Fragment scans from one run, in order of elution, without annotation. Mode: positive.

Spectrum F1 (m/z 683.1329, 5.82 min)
m/e	rel_int (%)
331.081	100
332.083	16
507.114	6
508.117	2

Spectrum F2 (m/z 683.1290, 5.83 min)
m/e	rel_int (%)
331.079	100
332.084	14
333.068	2
507.113	11
507.174	5
508.111	3

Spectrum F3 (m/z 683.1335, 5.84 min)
m/e	rel_int (%)
331.081	100
332.085	20
333.088	3
507.110	11
508.121	3

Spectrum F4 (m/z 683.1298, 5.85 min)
m/e	rel_int (%)
331.081	100
332.083	22
333.081	5
507.123	13
508.107	3

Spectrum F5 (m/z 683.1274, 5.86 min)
m/e	rel_int (%)
331.083	100
332.082	14
333.078	4
507.113	11
507.204	4
507.259	2
508.122	4

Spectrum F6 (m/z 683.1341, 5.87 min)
m/e	rel_int (%)
331.081	100
332.084	18
333.080	4
507.107	11
508.133	3
683.137	36

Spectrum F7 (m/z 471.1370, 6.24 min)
m/e	rel_int (%)
71.046	18
85.028	26
109.045	6
129.058	7
137.098	7
149.099	9
163.039	100
164.040	18
245.079	6
326.079	6

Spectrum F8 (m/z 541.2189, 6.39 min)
m/e	rel_int (%)
121.097	11
149.095	100
150.101	9
167.107	86
168.109	9
177.052	12
293.133	17
311.151	46
312.163	9
329.156	29

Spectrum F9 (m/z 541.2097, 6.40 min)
m/e	rel_int (%)
81.070	9
149.097	100
150.098	12
167.106	59
168.109	9
177.058	12
293.132	14
311.147	41
312.154	9
329.157	30

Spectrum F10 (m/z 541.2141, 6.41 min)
m/e	rel_int (%)
81.069	13
121.099	11
149.097	100
167.107	58
177.056	11
293.136	25
311.153	54
312.156	12
329.156	49
330.160	11

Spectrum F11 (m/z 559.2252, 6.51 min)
m/e	rel_int (%)
85.063	26
149.059	23
167.067	12
167.107	76
168.108	16
177.055	100
178.060	12
195.064	52
203.131	20
361.170	17

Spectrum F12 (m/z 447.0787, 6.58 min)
m/e	rel_int (%)
85.020	5
85.063	4
105.066	4
133.058	7
151.072	10
183.116	6
231.139	9
249.147	23
271.060	100
272.062	14

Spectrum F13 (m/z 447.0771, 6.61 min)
m/e	rel_int (%)
81.069	5
151.072	10
173.138	8
249.149	18
249.251	5
253.102	5
267.221	5
271.060	100
272.063	25
404.126	5

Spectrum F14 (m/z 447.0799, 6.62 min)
m/e	rel_int (%)
97.028	6
151.071	13
169.082	6
249.148	25
250.157	5
267.155	7
271.060	100
272.065	20
272.109	13
287.052	7

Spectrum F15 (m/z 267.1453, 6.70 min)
m/e	rel_int (%)
83.049	100
84.052	11
93.069	4
105.069	13
119.084	13
123.081	7
133.065	4
137.095	5
147.086	7
249.145	6

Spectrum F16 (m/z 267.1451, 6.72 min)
m/e	rel_int (%)
67.055	9
79.051	12
83.050	100
84.050	15
93.075	18
95.085	8
105.071	19
119.086	17
123.083	8
133.067	12

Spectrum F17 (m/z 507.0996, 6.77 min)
m/e	rel_int (%)
115.084	6
177.055	12
331.083	100
332.086	20

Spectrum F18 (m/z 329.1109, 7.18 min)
m/e	rel_int (%)
69.033	14
77.038	12
85.028	16
91.058	11
93.070	51
121.065	78
122.068	10
149.061	52
167.071	100
168.078	15

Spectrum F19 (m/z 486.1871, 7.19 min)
m/e	rel_int (%)
91.066	3
93.069	10
121.068	3
149.060	30
167.071	100
168.075	6
177.051	4
426.313	3

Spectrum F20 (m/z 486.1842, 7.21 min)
m/e	rel_int (%)
93.069	6
94.079	3
121.065	4
139.077	2
149.059	29
167.072	100
168.072	15
169.074	2

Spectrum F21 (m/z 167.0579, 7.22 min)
m/e	rel_int (%)
77.038	87
79.052	8
81.032	22
91.055	100
93.070	63
95.012	10
95.052	9
103.051	9
105.043	10
121.067	16

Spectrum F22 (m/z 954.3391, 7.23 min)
m/e	rel_int (%)
149.059	6
167.071	51
168.078	5
329.123	100
330.123	20
469.170	5
486.191	36
487.200	8
487.259	5
722.274	5

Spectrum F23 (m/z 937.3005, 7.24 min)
m/e	rel_int (%)
149.060	29
167.071	100
167.205	5
168.077	12
271.097	15
311.185	6
329.121	83
330.126	12
491.186	9
731.164	6

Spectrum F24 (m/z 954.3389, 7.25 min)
m/e	rel_int (%)
149.063	5
167.070	57
168.079	4
271.101	6
329.122	100
330.124	17
331.141	3
469.130	3
486.195	30
487.173	5

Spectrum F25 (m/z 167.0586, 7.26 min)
m/e	rel_int (%)
67.055	10
77.038	99
79.054	11
81.033	16
91.055	100
92.059	12
93.071	56
95.047	11
105.046	10
121.062	19

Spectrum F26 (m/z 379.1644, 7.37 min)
m/e	rel_int (%)
81.067	4
97.109	4
121.062	37
149.061	100
150.060	12
151.058	4
167.074	14
177.055	50
178.055	9
195.065	21

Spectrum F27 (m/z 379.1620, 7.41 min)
m/e	rel_int (%)
81.069	5
121.063	25
123.041	5
134.096	4
149.059	100
150.065	9
167.070	15
177.055	50
178.056	5
195.065	12

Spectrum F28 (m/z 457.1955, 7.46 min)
m/e	rel_int (%)
109.102	8
127.038	7
133.101	100
134.104	19
135.079	7
137.098	53
173.136	15
191.141	80
192.149	7
209.160	11

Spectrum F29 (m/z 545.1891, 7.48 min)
m/e	rel_int (%)
137.059	41
161.059	58
162.061	7
199.069	16
259.127	7
263.110	7
291.102	96
292.110	27
323.128	100
324.134	25

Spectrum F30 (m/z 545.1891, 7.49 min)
m/e	rel_int (%)
85.029	11
137.059	45
161.058	39
199.079	9
263.107	11
291.103	100
292.111	20
323.127	84
324.130	18
324.169	10

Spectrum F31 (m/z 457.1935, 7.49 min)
m/e	rel_int (%)
107.085	10
133.103	100
134.102	9
135.080	20
137.097	74
138.103	10
149.132	24
173.133	10
191.145	78
192.146	22

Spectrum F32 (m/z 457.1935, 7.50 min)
m/e	rel_int (%)
107.084	15
133.102	100
134.104	18
137.097	78
138.101	10
145.059	11
149.132	13
173.130	10
191.144	70
192.142	13

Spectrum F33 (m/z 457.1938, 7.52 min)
m/e	rel_int (%)
107.085	11
109.105	8
121.099	9
122.108	9
133.102	100
135.082	12
137.096	77
149.134	14
191.142	96
192.144	14

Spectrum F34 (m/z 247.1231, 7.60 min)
m/e	rel_int (%)
79.053	36
91.054	67
93.068	18
105.072	27
107.086	100
117.072	18
131.086	18
135.082	25
145.064	18
149.095	37

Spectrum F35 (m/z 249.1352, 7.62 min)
m/e	rel_int (%)
79.053	55
83.050	25
91.055	67
93.070	29
105.071	52
107.085	100
119.084	37
135.079	26
147.081	20
149.095	36

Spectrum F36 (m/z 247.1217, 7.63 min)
m/e	rel_int (%)
67.055	14
79.055	30
83.048	20
91.055	52
105.070	46
107.086	100
117.070	12
119.087	12
131.086	18
149.097	34

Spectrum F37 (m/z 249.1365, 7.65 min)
m/e	rel_int (%)
79.053	50
81.069	28
91.054	52
105.071	100
107.085	94
111.042	24
119.083	48
131.086	26
133.100	30
149.098	34

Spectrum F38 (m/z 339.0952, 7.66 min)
m/e	rel_int (%)
85.031	5
97.029	7
145.028	27
146.034	7
177.054	100
178.059	15
215.103	6
233.126	4
243.094	7
247.130	9

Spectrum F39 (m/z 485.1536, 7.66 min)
m/e	rel_int (%)
71.050	23
85.029	49
93.071	5
129.059	17
147.068	7
177.055	100
178.060	6
179.071	6
189.096	5
339.118	10

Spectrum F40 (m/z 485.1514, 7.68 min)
m/e	rel_int (%)
71.049	32
85.029	40
129.054	20
145.026	7
147.070	5
177.056	100
178.057	13
179.067	8
195.066	8
339.109	17

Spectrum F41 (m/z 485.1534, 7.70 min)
m/e	rel_int (%)
71.049	17
85.028	38
127.039	4
129.055	13
130.054	4
147.062	8
177.055	100
178.056	11
179.064	4
339.110	15

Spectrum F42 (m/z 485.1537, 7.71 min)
m/e	rel_int (%)
71.049	31
85.028	36
87.044	3
129.057	21
145.033	4
147.072	5
177.055	100
178.062	12
179.075	4
339.106	9

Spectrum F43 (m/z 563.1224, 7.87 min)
m/e	rel_int (%)
248.168	5
255.065	100
256.067	20
349.263	6
431.097	11
438.704	5

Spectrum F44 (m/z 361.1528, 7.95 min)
m/e	rel_int (%)
93.070	20
105.066	10
121.063	31
121.101	15
149.059	100
149.092	31
167.069	11
167.104	9
177.056	34
195.064	16

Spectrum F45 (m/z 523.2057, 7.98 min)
m/e	rel_int (%)
121.101	10
125.021	6
149.059	34
159.044	10
167.107	28
177.055	100
178.060	10
195.063	35
297.142	6
343.153	11

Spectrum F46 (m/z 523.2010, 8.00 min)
m/e	rel_int (%)
121.101	14
149.060	30
149.104	9
150.086	6
167.070	13
167.103	37
177.054	100
178.061	11
195.064	29
343.167	7

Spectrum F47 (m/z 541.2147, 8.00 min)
m/e	rel_int (%)
93.069	13
121.101	15
149.059	40
149.093	13
167.071	12
167.105	35
177.055	100
178.059	16
195.067	37
343.156	21

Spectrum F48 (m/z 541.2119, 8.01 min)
m/e	rel_int (%)
93.070	7
121.102	12
149.059	30
149.097	17
167.071	11
167.107	32
177.054	100
178.059	17
195.063	38
343.157	21

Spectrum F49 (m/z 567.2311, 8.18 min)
m/e	rel_int (%)
127.039	6
149.097	100
150.100	7
167.105	25
179.075	14
231.149	4
293.134	20
294.147	4
311.149	33
312.152	8

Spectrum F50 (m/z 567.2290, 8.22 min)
m/e	rel_int (%)
127.036	4
149.097	100
150.099	14
167.108	20
179.069	14
197.079	5
293.137	18
294.148	5
311.148	37
312.152	5

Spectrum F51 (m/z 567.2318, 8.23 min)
m/e	rel_int (%)
145.048	5
149.096	100
150.100	11
167.108	19
179.073	9
239.086	3
293.138	15
294.136	3
311.148	29
312.159	6

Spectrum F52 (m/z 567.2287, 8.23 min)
m/e	rel_int (%)
121.102	5
127.038	6
149.097	100
150.098	13
167.110	20
168.110	5
179.070	18
293.141	17
311.148	40
312.149	7

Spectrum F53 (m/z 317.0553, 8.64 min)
m/e	rel_int (%)
105.066	5
274.049	5
301.039	12
302.042	100
302.189	6
303.046	18

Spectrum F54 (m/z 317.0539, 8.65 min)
m/e	rel_int (%)
95.054	4
121.097	4
125.056	4
150.061	4
302.041	100
303.048	20

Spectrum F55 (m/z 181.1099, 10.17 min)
m/e	rel_int (%)
69.069	23
79.053	40
91.054	30
93.070	80
95.085	27
105.070	34
107.085	100
121.101	45
135.117	39
163.113	25

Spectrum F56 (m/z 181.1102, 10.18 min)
m/e	rel_int (%)
79.054	32
81.070	30
91.056	38
93.070	82
95.085	45
107.086	100
121.102	70
135.117	92
145.102	29
163.108	26

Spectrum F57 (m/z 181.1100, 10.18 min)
m/e	rel_int (%)
79.054	49
81.071	29
91.055	43
93.070	85
95.089	25
105.070	39
107.086	100
121.101	49
135.117	73
163.113	30

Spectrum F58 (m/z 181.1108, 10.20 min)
m/e	rel_int (%)
79.055	18
91.054	36
93.070	74
95.085	31
105.071	31
107.085	100
119.086	19
121.101	39
135.117	73
163.112	28

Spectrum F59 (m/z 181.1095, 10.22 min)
m/e	rel_int (%)
79.054	25
91.054	25
93.070	66
95.086	26
105.069	27
107.085	100
121.101	40
135.117	45
145.101	22
163.112	20

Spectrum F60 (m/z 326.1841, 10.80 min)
m/e	rel_int (%)
83.049	43
137.117	3
151.075	3
185.098	2
193.087	3
249.148	100
249.290	2
250.157	13
251.154	2

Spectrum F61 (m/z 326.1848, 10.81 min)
m/e	rel_int (%)
83.049	52
105.070	2
131.080	2
163.035	3
249.147	100
250.152	21
251.152	4

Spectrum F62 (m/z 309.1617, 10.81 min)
m/e	rel_int (%)
83.049	100
84.049	5
105.065	4
123.080	5
151.074	5
175.076	5
249.149	80
250.149	14

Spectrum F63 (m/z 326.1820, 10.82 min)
m/e	rel_int (%)
81.068	2
83.050	45
84.051	6
123.085	2
133.064	3
151.075	5
249.149	100
250.153	15
251.150	3

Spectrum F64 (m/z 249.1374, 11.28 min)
m/e	rel_int (%)
83.049	100
84.051	8
90.103	6
95.086	8
105.069	16
117.084	7
119.085	11
121.099	9
147.080	8
202.158	7

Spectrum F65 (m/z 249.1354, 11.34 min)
m/e	rel_int (%)
67.054	8
83.049	100
84.051	7
91.053	9
105.071	7
111.042	12
119.087	11
143.088	5
145.102	5
147.076	8

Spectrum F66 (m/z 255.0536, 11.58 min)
m/e	rel_int (%)
69.067	17
103.052	24
119.084	16
133.096	21
145.100	27
147.041	32
153.018	100
159.116	34
161.129	23
201.161	17

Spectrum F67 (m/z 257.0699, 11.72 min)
m/e	rel_int (%)
91.055	5
95.083	9
103.053	18
105.071	5
131.050	48
147.114	5
151.043	7
153.018	100
154.025	10
255.070	7

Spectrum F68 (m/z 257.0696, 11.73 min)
m/e	rel_int (%)
91.055	4
103.055	17
107.050	4
131.050	43
132.052	6
151.036	4
153.018	100
154.021	9
173.060	4
179.032	2

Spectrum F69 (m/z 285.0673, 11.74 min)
m/e	rel_int (%)
85.066	30
153.020	59
161.044	37
165.095	76
242.059	84
270.048	100
271.068	66

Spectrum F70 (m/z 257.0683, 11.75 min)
m/e	rel_int (%)
91.054	2
103.054	16
107.050	3
131.049	39
132.051	4
151.039	4
153.018	100
154.020	7
173.063	3

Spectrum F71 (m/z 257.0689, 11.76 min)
m/e	rel_int (%)
91.054	3
103.056	13
104.057	2
107.051	2
131.049	37
132.053	3
151.040	2
153.018	100
154.020	7
173.063	2

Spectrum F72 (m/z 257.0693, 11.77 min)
m/e	rel_int (%)
79.054	2
103.054	18
107.050	3
131.050	45
132.055	5
151.039	3
153.019	100
154.022	8

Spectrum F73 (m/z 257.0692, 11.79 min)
m/e	rel_int (%)
91.055	3
103.054	12
107.049	3
131.050	38
132.052	4
153.019	100
154.022	7

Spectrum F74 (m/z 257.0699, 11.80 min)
m/e	rel_int (%)
79.055	3
91.054	2
103.054	17
107.051	4
131.050	48
132.052	4
151.038	2
153.018	100
154.023	6
173.061	2

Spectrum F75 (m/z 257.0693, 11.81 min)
m/e	rel_int (%)
103.054	16
107.047	5
131.050	40
132.052	5
151.038	3
153.018	100
154.022	8
173.064	3

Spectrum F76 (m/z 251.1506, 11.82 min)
m/e	rel_int (%)
91.058	11
95.088	11
105.069	17
107.080	7
119.086	17
125.091	7
145.101	7
147.081	100
165.090	8
183.117	7

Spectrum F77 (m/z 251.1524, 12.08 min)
m/e	rel_int (%)
79.055	42
83.050	63
85.065	74
93.069	82
105.071	38
111.045	81
121.063	41
121.101	83
149.097	100
151.077	43

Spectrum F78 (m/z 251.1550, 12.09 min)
m/e	rel_int (%)
79.056	31
83.051	54
85.065	58
93.070	74
97.064	34
105.070	37
111.044	63
121.063	27
121.101	55
149.097	100

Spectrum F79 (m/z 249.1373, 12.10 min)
m/e	rel_int (%)
79.054	20
83.049	100
85.066	20
93.071	31
105.070	31
107.086	19
111.044	43
119.087	22
121.101	30
149.098	43

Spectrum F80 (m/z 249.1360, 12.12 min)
m/e	rel_int (%)
79.054	26
83.049	100
85.065	16
93.072	16
105.071	19
111.044	46
119.084	16
121.097	20
131.087	30
149.094	20

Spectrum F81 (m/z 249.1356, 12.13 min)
m/e	rel_int (%)
79.056	14
83.050	100
85.068	14
91.053	20
93.068	36
105.067	18
111.045	36
119.086	15
121.099	16
149.095	21

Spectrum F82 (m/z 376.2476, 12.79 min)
m/e	rel_int (%)
123.081	34
146.062	28
209.137	43
287.163	25
292.206	67
293.200	81
293.281	28
302.185	100
302.247	25
303.175	24

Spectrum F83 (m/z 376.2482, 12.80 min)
m/e	rel_int (%)
209.129	21
210.124	10
218.133	13
275.196	13
292.207	51
293.191	58
294.191	12
302.188	100
303.193	23
358.234	11

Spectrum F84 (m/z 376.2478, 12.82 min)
m/e	rel_int (%)
208.144	8
209.127	37
218.129	8
292.202	56
293.190	66
294.187	14
302.186	100
302.263	9
303.193	20
359.272	8

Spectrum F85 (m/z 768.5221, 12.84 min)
m/e	rel_int (%)
201.196	3
376.260	100
377.267	18
378.240	4
393.285	76
394.283	17
395.286	3
645.890	3

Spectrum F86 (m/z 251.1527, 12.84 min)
m/e	rel_int (%)
79.054	30
85.064	45
93.070	62
97.065	46
105.071	37
107.085	31
111.045	68
121.066	32
121.101	50
149.096	100

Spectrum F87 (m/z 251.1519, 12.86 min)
m/e	rel_int (%)
79.054	36
85.064	67
93.070	56
97.064	54
105.071	35
111.045	73
121.065	41
121.102	53
131.085	28
149.096	100

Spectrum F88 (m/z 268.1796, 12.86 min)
m/e	rel_int (%)
79.055	24
85.063	100
93.072	26
97.066	27
107.084	22
111.046	39
121.101	61
131.096	16
149.096	99
151.074	27

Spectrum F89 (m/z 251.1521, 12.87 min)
m/e	rel_int (%)
79.054	35
85.065	60
93.070	70
97.065	59
105.069	45
111.044	78
121.064	37
121.102	62
149.097	100
151.075	39

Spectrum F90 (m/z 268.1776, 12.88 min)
m/e	rel_int (%)
79.053	28
85.065	94
93.072	34
97.064	24
107.083	26
111.046	33
121.100	67
149.096	100
150.099	20
191.141	19

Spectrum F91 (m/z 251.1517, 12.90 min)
m/e	rel_int (%)
79.054	37
85.065	63
93.070	62
97.065	48
105.070	52
111.044	73
121.065	32
121.103	55
149.096	100
151.075	30

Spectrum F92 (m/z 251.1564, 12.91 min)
m/e	rel_int (%)
67.055	26
85.064	65
93.070	56
97.067	33
105.069	38
111.044	73
121.065	38
121.102	54
149.097	100
151.074	28

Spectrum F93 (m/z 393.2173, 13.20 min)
m/e	rel_int (%)
95.049	21
175.144	9
191.141	29
192.142	9
201.129	13
219.140	18
255.157	12
297.169	22
376.261	100
377.268	21

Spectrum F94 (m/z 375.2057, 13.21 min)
m/e	rel_int (%)
67.052	16
83.049	56
95.048	100
113.099	13
173.133	12
191.144	16
201.126	36
293.195	20
302.190	20
315.187	23

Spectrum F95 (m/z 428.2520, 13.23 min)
m/e	rel_int (%)
95.048	52
113.097	45
175.149	27
191.141	72
201.127	100
219.140	37
237.149	29
297.173	73
315.193	45
375.221	44

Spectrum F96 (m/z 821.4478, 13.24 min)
m/e	rel_int (%)
113.097	21
201.127	13
297.178	34
309.171	22
315.198	20
333.209	20
357.203	16
375.216	100
376.221	30
393.229	32

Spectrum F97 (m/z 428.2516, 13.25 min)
m/e	rel_int (%)
95.049	63
113.097	78
175.149	28
191.143	63
201.126	100
219.137	65
269.189	41
297.174	70
315.196	44
375.214	66

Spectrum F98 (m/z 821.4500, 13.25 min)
m/e	rel_int (%)
113.096	21
297.172	55
309.167	15
315.189	27
333.205	30
357.202	14
375.221	100
376.220	23
393.229	62
394.230	12

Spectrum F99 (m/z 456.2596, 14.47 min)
m/e	rel_int (%)
93.067	9
105.070	13
119.088	10
161.099	12
189.090	14
207.100	9
215.151	12
233.155	100
234.162	19
393.220	10

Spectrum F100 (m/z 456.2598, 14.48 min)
m/e	rel_int (%)
81.070	15
133.101	9
171.117	8
189.091	9
233.151	100
233.218	9
234.157	33
375.243	11
393.273	9
422.230	8

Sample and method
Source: Eremophila bignoniiflora
Instrument: micrOTOF-Q II
Setting: widespread
Phylogenetic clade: ag
Material: leaf extract
Project: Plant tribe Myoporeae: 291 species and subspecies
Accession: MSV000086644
